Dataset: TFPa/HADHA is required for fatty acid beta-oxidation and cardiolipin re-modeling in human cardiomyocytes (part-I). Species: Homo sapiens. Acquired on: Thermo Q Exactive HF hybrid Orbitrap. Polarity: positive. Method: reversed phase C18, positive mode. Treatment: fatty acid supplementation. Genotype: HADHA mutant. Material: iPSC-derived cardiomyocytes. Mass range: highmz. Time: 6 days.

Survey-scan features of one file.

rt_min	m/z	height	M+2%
4.29	1311.780	5.6e4	-
4.29	1303.962	4.8e4	-
4.29	1783.001	4.8e4	-
4.29	1585.028	4.8e4	64
4.29	1733.996	4.6e4	-
4.29	1722.011	4.5e4	-
4.29	1736.088	4.2e4	-
4.29	1813.484	4.0e4	-
4.29	1694.065	4.0e4	-
4.29	1750.512	3.7e4	89
4.29	1280.265	3.5e4	-
4.29	1341.749	4.6e4	-
4.29	1792.961	4.3e4	-
4.29	1332.259	3.7e4	-
4.30	1717.049	5.5e4	-
4.30	1798.015	3.8e4	-
4.30	1356.766	4.3e4	-
4.31	1346.272	3.3e4	-
4.31	1766.059	2.1e5	52
4.31	1788.039	1.8e5	58
4.31	1810.029	1.3e5	-
4.31	1868.984	4.6e4	-
4.31	1399.249	4.0e4	-
4.31	1724.025	3.9e4	-
4.31	1683.057	3.7e4	-
4.32	1662.067	4.2e4	-
4.32	1823.527	4.0e4	-
4.32	1359.781	3.6e4	-
4.32	1821.015	3.3e4	-
4.32	1684.056	3.3e4	-
4.32	1369.775	7.1e4	-
4.32	1769.063	5.3e4	-
4.32	1702.039	5.0e4	89
4.32	1888.978	4.9e4	73
4.32	1371.273	3.4e4	-
4.33	1744.070	2.0e5	-
4.33	1893.999	9.4e4	99
4.33	1680.058	7.8e4	66
4.33	1811.536	7.1e4	-
4.33	1357.771	6.9e4	-
4.33	1411.757	6.7e4	-
4.33	1846.997	6.3e4	67
4.33	1791.056	5.5e4	-
4.33	1387.250	5.3e4	-
4.33	1870.990	4.9e4	71
4.33	1898.002	4.8e4	-
4.33	1867.982	4.7e4	-
4.33	1853.003	4.5e4	-
4.33	1725.025	4.3e4	-
4.33	1819.517	4.3e4	-
4.33	1611.045	4.3e4	-
4.33	1808.515	4.0e4	87
4.33	1864.998	4.0e4	-
4.33	1777.527	3.7e4	-
4.33	1786.525	3.6e4	83
4.33	1850.999	3.6e4	-
4.33	1856.977	3.6e4	89
4.33	1862.499	3.6e4	-
4.33	1861.963	3.5e4	-
4.33	1806.509	3.4e4	-
4.33	1376.760	3.4e4	-
4.33	1382.777	1.7e5	-
4.33	1826.051	1.6e5	-
4.33	1814.559	1.3e5	-
4.33	1826.554	1.2e5	-
4.33	1836.540	1.1e5	-
4.33	1372.788	1.0e5	-
4.33	1830.021	9.5e4	-
4.33	1380.773	8.8e4	-
4.33	1808.035	8.7e4	-
4.33	1803.569	6.9e4	-
4.33	1841.011	6.6e4	-
4.33	1373.291	6.5e4	-
4.33	1789.549	6.1e4	-
4.33	1379.769	5.9e4	-
4.33	1800.037	5.7e4	-
4.33	1833.028	5.6e4	-
4.33	1409.247	5.4e4	-
4.33	1822.535	5.2e4	-
4.33	1596.082	4.9e4	64
4.33	1820.031	4.4e4	-
4.33	1830.517	4.2e4	-
4.33	1828.019	4.0e4	-
4.33	1843.009	3.7e4	-
4.33	1827.533	3.6e4	-
4.34	1764.530	3.5e4	-
4.34	1438.724	3.4e4	-
4.35	1380.271	8.5e4	-
4.35	1833.533	6.3e4	51
4.35	1368.776	5.0e4	-
4.35	1347.279	4.5e4	-
4.35	1779.051	3.8e4	-
4.35	1742.058	2.7e5	-
4.35	1637.063	1.6e5	-
4.35	1720.079	1.5e5	58
4.35	1765.043	1.5e5	-
4.35	1706.074	1.4e5	65
4.35	1825.551	1.3e5	-
4.35	1372.288	1.2e5	-
4.35	1787.114	1.2e5	65
4.35	1730.069	1.1e5	52
4.35	1834.031	6.6e4	-
4.35	1790.549	6.3e4	-
4.35	1553.076	6.1e4	-
4.35	1842.012	5.9e4	-
4.35	1684.087	5.7e4	-
4.35	1746.061	5.4e4	-
4.35	1661.061	5.2e4	-
4.35	1840.053	5.2e4	-
4.35	1692.040	4.9e4	-
4.35	1775.027	4.8e4	90
4.35	1737.033	4.8e4	-
4.35	1717.029	4.7e4	-
4.35	1778.556	4.7e4	-
4.35	1822.021	4.6e4	-
4.35	1323.760	4.5e4	-
4.35	1805.535	4.5e4	-
4.35	1866.994	4.3e4	-
4.35	1754.046	4.3e4	-
4.35	1669.051	4.3e4	69
4.35	1838.526	4.2e4	-
4.35	1850.001	4.1e4	-
4.35	1827.558	4.1e4	-
4.35	1249.958	4.0e4	-
4.35	1723.057	4.0e4	-
4.35	1332.979	3.9e4	-
4.35	1852.493	3.5e4	-
4.35	1806.009	3.5e4	-
4.35	1384.519	3.3e4	-
4.35	1615.081	1.1e5	55
4.35	1510.085	8.9e4	45
4.35	1294.781	7.6e4	-
4.35	1665.097	5.1e4	54
4.35	1762.028	4.9e4	-
4.35	1254.751	4.9e4	-
4.35	1389.249	4.1e4	-
4.35	1572.368	4.1e4	-
4.35	1530.080	3.7e4	-
4.35	1233.766	3.5e4	-
4.35	1831.516	3.4e4	-
4.36	1266.713	9.3e4	-
4.36	1687.082	7.6e4	-
4.36	1896.978	4.3e4	-
4.36	1783.028	4.0e4	-
4.36	1639.069	9.5e4	-
4.36	1752.052	8.3e4	-
4.36	1460.070	7.1e4	-
4.36	1324.264	5.3e4	-
4.36	1797.089	3.7e4	-
4.36	1780.019	3.7e4	-
4.36	1324.758	3.5e4	-
4.36	1575.062	3.5e4	-
4.36	1769.034	3.4e4	-
4.36	1340.271	3.3e4	-
4.36	1572.868	5.7e4	-
4.37	1265.712	1.3e5	-
4.37	1294.277	5.3e4	-
4.37	1791.050	4.4e4	-
4.37	1774.020	3.8e4	-
4.37	1573.368	3.4e4	-
4.37	1209.748	1.5e5	30
4.37	1659.047	8.5e4	-
4.37	1718.038	3.8e4	-
4.37	1728.055	8.5e4	-
4.37	1267.718	5.0e4	-
4.37	1244.785	4.4e4	-
4.37	1788.027	3.6e4	-
4.37	1552.061	3.5e4	-
4.38	1841.086	3.6e4	-
4.38	1719.029	3.7e4	-
4.38	1307.700	1.5e5	57
4.38	1750.042	5.6e4	-
4.38	1271.718	4.8e4	-
4.38	1551.059	4.3e4	-
4.38	1310.696	4.0e4	44
4.38	1365.654	3.4e4	-
4.46	1539.107	5.1e4	27
4.46	1499.118	4.1e4	-
4.46	1521.103	5.7e4	55
4.46	1532.065	4.5e4	94
4.47	1275.759	2.0e5	34
4.47	1253.781	8.3e4	51
4.47	1687.089	7.3e4	46
4.47	1510.086	5.9e4	83
4.47	1725.014	3.4e4	-
4.47	1558.087	1.4e5	-
4.47	1538.114	9.9e4	-
4.47	1640.055	6.2e4	-
4.47	1251.273	5.5e4	-
4.47	1391.529	4.8e4	-
4.47	1661.062	4.3e4	-
4.47	1252.785	4.2e4	-
4.47	1263.785	4.0e4	-
4.47	1709.058	3.9e4	71
4.47	1250.270	3.6e4	-
4.47	1239.272	3.6e4	-
4.47	1267.751	3.3e4	-
4.47	1582.088	2.9e5	63
4.47	1665.083	4.6e4	95
4.47	1638.067	4.1e4	-
